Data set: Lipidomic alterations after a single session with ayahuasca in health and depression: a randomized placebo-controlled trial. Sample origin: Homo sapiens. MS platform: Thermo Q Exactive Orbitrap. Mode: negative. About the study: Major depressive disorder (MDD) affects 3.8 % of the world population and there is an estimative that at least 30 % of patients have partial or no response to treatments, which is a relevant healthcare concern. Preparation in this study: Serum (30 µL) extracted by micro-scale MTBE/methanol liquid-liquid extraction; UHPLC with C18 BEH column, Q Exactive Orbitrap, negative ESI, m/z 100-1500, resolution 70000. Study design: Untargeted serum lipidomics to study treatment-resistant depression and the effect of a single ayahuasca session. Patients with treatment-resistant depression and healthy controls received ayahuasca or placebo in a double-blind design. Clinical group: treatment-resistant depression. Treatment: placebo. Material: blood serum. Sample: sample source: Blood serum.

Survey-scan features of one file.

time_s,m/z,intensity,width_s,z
806,703.0045,9.3e5,13,1
806,656.9546,6.4e5,12,-
806,269.0131,6.3e5,14,-
806,314.9800,5.3e5,16,-
806,237.9926,4.8e5,14,-
806,216.9195,4.5e5,15,-
806,176.9809,1.0e6,49,-
806,442.0197,8.8e5,15,-
806,778.9906,7.1e5,13,-
806,778.5869,7.0e5,9,1
806,459.9699,6.8e5,17,-
806,751.5674,5.4e5,5,-
806,552.9705,5.2e5,7,-
807,299.0060,3.2e7,28,1
807,360.9765,2.8e6,13,1
807,523.0207,1.6e6,11,1
807,377.9665,1.1e6,17,-
807,574.9502,1.1e6,7,-
807,344.9988,1.0e6,12,1
807,605.0241,6.6e5,7,-
807,554.9716,4.5e5,11,-
807,518.9654,4.5e5,11,-
808,201.0254,4.3e7,25,1
808,456.9953,1.6e7,16,1
808,283.0285,6.6e6,21,1
808,696.9875,2.2e6,12,1
808,350.9476,1.8e6,14,-
808,378.9849,1.7e6,19,-
808,568.9479,1.5e6,8,1
808,600.9690,7.4e5,12,-
808,460.9883,7.2e5,14,-
808,379.0034,6.3e5,11,-
808,174.9923,5.1e5,22,-
808,361.9893,4.4e5,14,-
809,217.0029,2.3e8,29,-
809,374.9920,3.9e7,17,1
809,538.9982,6.9e6,15,1
809,532.9812,6.1e6,15,1
809,614.9843,5.1e6,13,1
809,220.9957,5.1e6,26,1
809,441.0176,3.6e6,13,-
809,219.0069,2.7e6,28,-
809,334.9702,7.8e5,12,-
809,302.9989,7.4e5,23,-
809,238.9894,5.3e5,17,-
809,814.9435,5.1e5,7,-
809,682.9710,4.7e5,11,-
809,748.9186,4.6e5,11,-
809,359.0146,1.5e7,12,1
809,517.0034,3.4e6,12,1
809,599.0069,1.7e6,12,1
809,343.0369,1.2e6,15,1
809,681.0104,7.4e5,9,1
809,443.0147,5.6e5,13,-
810,690.9705,1.3e6,10,-
810,854.9762,5.7e5,10,-
810,756.9959,5.0e5,11,-
811,218.0062,1.5e7,26,-
811,772.9735,1.3e6,15,1
811,203.0296,7.4e5,20,-
811,674.9930,7.3e5,9,1
811,472.9691,4.9e5,11,-
812,376.9976,8.0e5,15,-
812,501.0262,6.8e5,11,1
812,216.9888,6.4e5,26,-
812,203.9826,5.4e5,23,-
812,218.9990,1.6e6,25,-
813,361.0112,1.7e6,14,1
813,216.9175,6.4e5,12,-
814,216.9919,1.6e6,26,-
814,216.9941,1.3e6,20,-
814,224.9927,4.9e5,23,-
814,134.8650,5.6e5,15,-
814,217.0903,5.1e5,8,-
820,132.8678,8.3e5,16,-
823,123.9020,6.7e5,17,-
826,254.9493,1.0e6,6,-
826,276.9311,8.6e5,5,-
826,194.9280,8.2e5,6,-
826,200.9450,4.8e5,7,-
829,146.9659,1.6e7,14,-
